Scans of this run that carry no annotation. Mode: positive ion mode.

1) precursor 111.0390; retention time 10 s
**strong (>25%)** 88.0042 / 97.0095
**weak (<25%)** 79.0180 / 87.0041 / 89.0018

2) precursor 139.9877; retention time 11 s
**strong (>25%)** 74.0967 / 116.9721
**weak (<25%)** 98.9612 / 98.9842 / 114.0889

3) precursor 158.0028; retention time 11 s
**strong (>25%)** 97.0076 / 106.9919 / 125.0025
**weak (<25%)** 72.9373 / 78.9972 / 102.0913 / 125.9609 / 128.9507 / 135.9453 / 146.9612 / 153.9557

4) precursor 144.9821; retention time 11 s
**strong (>25%)** 121.9661 / 122.0192
**weak (<25%)** 81.0145 / 90.0195 / 97.0076 / 103.9556 / 144.9819

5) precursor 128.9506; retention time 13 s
**strong (>25%)** 85.0069 / 86.0064 / 86.0256 / 111.9683
**weak (<25%)** 70.0127 / 77.0012 / 79.0179 / 94.0122 / 95.0118 / 95.0308 / 122.0193 / 123.9653

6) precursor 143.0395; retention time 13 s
**strong (>25%)** 79.0180 / 88.0231
**weak (<25%)** 70.0128 / 120.0234

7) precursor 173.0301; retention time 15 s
**strong (>25%)** 122.0191 / 150.0141
**weak (<25%)** 97.0075 / 99.0032 / 105.9346 / 123.9453 / 128.9506 / 132.0034 / 146.9613 / 148.9772 / 149.9798

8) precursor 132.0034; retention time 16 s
**strong (>25%)** 88.0043 / 89.0020 / 97.0095 / 115.9640
**weak (<25%)** 73.0286 / 79.0180 / 98.0072 / 99.0032 / 116.9722 / 117.9594 / 122.0191

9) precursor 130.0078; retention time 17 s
**strong (>25%)** 87.0040 / 113.9636
**weak (<25%)** 77.9989 / 86.0064 / 96.0092 / 97.0075

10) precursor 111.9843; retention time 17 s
**strong (>25%)** 89.0020 / 98.0072
**weak (<25%)** 88.0042 / 97.0095

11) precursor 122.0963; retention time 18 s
**strong (>25%)** 70.0128 / 79.0180 / 88.0231

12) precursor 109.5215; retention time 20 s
**strong (>25%)** 87.0041
**weak (<25%)** 77.9989 / 86.0064 / 96.0092

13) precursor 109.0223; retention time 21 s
**strong (>25%)** 86.0064 / 87.0040
**weak (<25%)** 71.9406 / 72.9374 / 74.9978 / 77.0012 / 77.9988 / 81.0701 / 90.9477 / 95.0117 / 96.0092

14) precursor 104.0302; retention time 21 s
**strong (>25%)** 81.0145 / 90.0199 / 97.0075
**weak (<25%)** 72.0093 / 78.9972 / 97.9769 / 101.0249

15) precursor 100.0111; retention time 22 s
**strong (>25%)** 88.0043 / 89.0015 / 97.0095
**weak (<25%)** 75.9355 / 76.9954 / 83.0856 / 93.9459 / 98.0071 / 100.0109

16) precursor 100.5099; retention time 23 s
**strong (>25%)** 83.0856 / 89.0016 / 98.0071
**weak (<25%)** 75.9355 / 76.9954 / 78.0371 / 88.0042 / 93.9458

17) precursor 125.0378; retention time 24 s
**strong (>25%)** 81.0144 / 84.9598
**weak (<25%)** 72.0092 / 90.0195 / 102.0219 / 102.9702 / 120.9808

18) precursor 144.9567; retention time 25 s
**strong (>25%)** 121.9661 / 122.0191
**weak (<25%)** 81.0144 / 90.0196 / 97.0076 / 103.9555

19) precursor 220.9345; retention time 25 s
**strong (>25%)** 90.9766
**weak (<25%)** 174.9850 / 198.0006

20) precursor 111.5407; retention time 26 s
**strong (>25%)** 88.0043 / 89.0014 / 97.0095
**weak (<25%)** 79.0180 / 98.0071 / 100.0110

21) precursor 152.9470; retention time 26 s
**strong (>25%)** 89.0019 / 98.0072
**weak (<25%)** 70.9421 / 88.0042 / 97.0095 / 100.0145 / 101.0107 / 102.0217 / 111.9680 / 112.0179 / 117.9593 / 130.0164 / 135.9702 / 140.9754

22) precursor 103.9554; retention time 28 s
**strong (>25%)** 81.0145 / 90.0196 / 97.0076
**weak (<25%)** 72.0092 / 78.0400

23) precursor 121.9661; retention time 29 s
**strong (>25%)** 70.0128 / 79.0180 / 88.0232

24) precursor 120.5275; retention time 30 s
**strong (>25%)** 76.9984 / 79.0214 / 86.0036 / 95.0088

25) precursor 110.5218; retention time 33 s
**strong (>25%)** 87.0041 / 88.0042
**weak (<25%)** 72.9373 / 77.9989 / 79.0180 / 90.9476 / 96.0093 / 97.0095

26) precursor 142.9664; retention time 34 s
**strong (>25%)** 79.0180 / 88.0231
**weak (<25%)** 70.0128 / 120.0235 / 128.9506

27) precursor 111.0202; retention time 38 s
**strong (>25%)** 88.0043 / 97.0095
**weak (<25%)** 79.0180 / 87.0041

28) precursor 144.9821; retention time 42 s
**strong (>25%)** 121.9661 / 122.0192
**weak (<25%)** 81.0144 / 97.0076 / 103.9556 / 144.9822

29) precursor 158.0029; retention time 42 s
**strong (>25%)** 97.0076 / 106.9919 / 125.0025
**weak (<25%)** 78.9972 / 90.9478 / 102.0913 / 125.9609 / 128.9506 / 134.9723 / 135.9454 / 146.9613 / 153.9560

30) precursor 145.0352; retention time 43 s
**strong (>25%)** 121.9661 / 122.0191
**weak (<25%)** 81.0144 / 90.0197 / 97.0076 / 103.9555

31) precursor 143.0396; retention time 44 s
**strong (>25%)** 79.0180 / 88.0232
**weak (<25%)** 70.0129 / 97.0076 / 120.0236

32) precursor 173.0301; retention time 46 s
**strong (>25%)** 122.0191 / 150.0141
**weak (<25%)** 90.9478 / 97.0076 / 99.0032 / 105.9349 / 123.9454 / 125.9610 / 128.9507 / 132.0035 / 146.9610 / 148.9769 / 149.9802

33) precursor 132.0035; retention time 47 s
**strong (>25%)** 88.0043 / 89.0020 / 97.0095
**weak (<25%)** 73.0287 / 79.0180 / 88.0231 / 98.0072 / 99.0033 / 115.9640 / 116.9721 / 117.9596 / 122.0192

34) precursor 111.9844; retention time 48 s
**strong (>25%)** 89.0018 / 98.0072
**weak (<25%)** 70.9421 / 77.0130 / 88.0042 / 97.0095 / 100.0111 / 107.0127

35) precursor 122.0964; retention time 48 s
**strong (>25%)** 70.0129 / 79.0180 / 88.0232
**weak (<25%)** 122.0963

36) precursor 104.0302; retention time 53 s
**strong (>25%)** 81.0144 / 90.0197 / 97.0075
**weak (<25%)** 72.0093 / 78.9972 / 99.0031

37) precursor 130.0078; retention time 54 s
**strong (>25%)** 87.0041 / 113.9636
**weak (<25%)** 77.9989 / 86.0064 / 88.9525 / 96.0092 / 97.0076 / 120.0236

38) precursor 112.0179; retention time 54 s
**strong (>25%)** 89.0019 / 98.0072
**weak (<25%)** 70.9420 / 77.0130 / 88.0043 / 100.0110

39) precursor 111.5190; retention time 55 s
**strong (>25%)** 88.0042 / 89.0018 / 97.0095
**weak (<25%)** 79.0180 / 98.0072

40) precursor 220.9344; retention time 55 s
**strong (>25%)** 90.9765 / 174.9847
**weak (<25%)** 81.9954 / 84.0708 / 173.8470 / 198.0009

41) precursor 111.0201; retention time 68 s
**strong (>25%)** 88.0043 / 97.0095
**weak (<25%)** 79.0180 / 87.0041

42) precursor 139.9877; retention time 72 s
**strong (>25%)** 74.0966 / 116.9721
**weak (<25%)** 98.9841 / 114.0889

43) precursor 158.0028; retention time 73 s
**strong (>25%)** 97.0076 / 106.9918 / 125.0024
**weak (<25%)** 72.9374 / 78.9971 / 102.0911 / 125.9607 / 128.9506 / 135.9453 / 146.9614 / 153.9559

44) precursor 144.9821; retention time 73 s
**strong (>25%)** 121.9661 / 122.0191
**weak (<25%)** 81.0144 / 90.0196 / 97.0076 / 103.9555

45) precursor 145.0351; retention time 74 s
**strong (>25%)** 121.9661 / 122.0191
**weak (<25%)** 81.0144 / 97.0076 / 103.9555

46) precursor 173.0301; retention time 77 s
**strong (>25%)** 122.0191 / 150.0141
**weak (<25%)** 97.0079 / 99.0033 / 123.9453 / 125.9608 / 128.9506 / 132.0034 / 146.9613 / 148.9766 / 149.9798

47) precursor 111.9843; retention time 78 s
**strong (>25%)** 89.0019 / 98.0072
**weak (<25%)** 70.9421 / 88.0043 / 88.9523

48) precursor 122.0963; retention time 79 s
**strong (>25%)** 70.0128 / 79.0180 / 88.0231
**weak (<25%)** 122.0963

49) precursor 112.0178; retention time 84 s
**strong (>25%)** 89.0019 / 98.0072
**weak (<25%)** 70.9420 / 88.0043 / 97.0095 / 100.0111 / 107.0123

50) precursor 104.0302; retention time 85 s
**strong (>25%)** 81.0145 / 97.0076
**weak (<25%)** 72.0093 / 78.9972 / 90.0197 / 99.0033

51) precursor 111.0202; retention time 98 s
**strong (>25%)** 88.0043 / 97.0095
**weak (<25%)** 79.0180 / 87.0041

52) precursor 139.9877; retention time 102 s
**strong (>25%)** 74.0966 / 116.9721
**weak (<25%)** 98.9841 / 114.0889

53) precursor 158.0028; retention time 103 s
**strong (>25%)** 97.0076 / 106.9919 / 125.0024
**weak (<25%)** 72.9374 / 78.9972 / 90.9478 / 102.0913 / 125.9611 / 128.9506 / 135.9452 / 146.9612 / 153.9555

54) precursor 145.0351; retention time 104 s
**strong (>25%)** 121.9661 / 122.0191
**weak (<25%)** 81.0145 / 97.0076 / 103.9555

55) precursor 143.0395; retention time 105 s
**strong (>25%)** 79.0180 / 88.0232
**weak (<25%)** 70.0128 / 97.0076 / 120.0235

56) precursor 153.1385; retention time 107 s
**strong (>25%)** 153.1385
**weak (<25%)** 70.9420 / 71.9294 / 71.9405 / 88.0042 / 89.0019 / 97.0092 / 98.0072 / 100.0139 / 111.9684 / 117.9596 / 129.9788 / 135.9698 / 148.9769

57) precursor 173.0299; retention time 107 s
**strong (>25%)** 122.0191 / 150.0141
**weak (<25%)** 89.9397 / 97.0074 / 99.0031 / 107.9504 / 125.9608 / 128.9506 / 130.9663 / 132.0034 / 146.9612 / 148.9765 / 149.9793 / 173.0298

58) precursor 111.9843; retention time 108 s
**strong (>25%)** 89.0019 / 98.0072
**weak (<25%)** 70.9422 / 88.0042 / 97.0096

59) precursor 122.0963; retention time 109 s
**strong (>25%)** 70.0128 / 79.0180 / 88.0231
**weak (<25%)** 122.0963

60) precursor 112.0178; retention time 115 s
**strong (>25%)** 89.0019 / 98.0072
**weak (<25%)** 70.9420 / 77.0128 / 88.0043 / 97.0095 / 100.0109

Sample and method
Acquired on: Q Exactive
Study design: Validation of annotations of leucinostatins and streptomycins in culture extracts of a fungal symbiont (Penicillium/Ampelomyces). Authentic compounds were co-injected with the extract, with blank injections between samples.
Sample: material: leucinostatin A and B authentic standard; run type: standard; method: Q Exactive, Scherzo column
Dataset: Fungal symbiont annotation validation
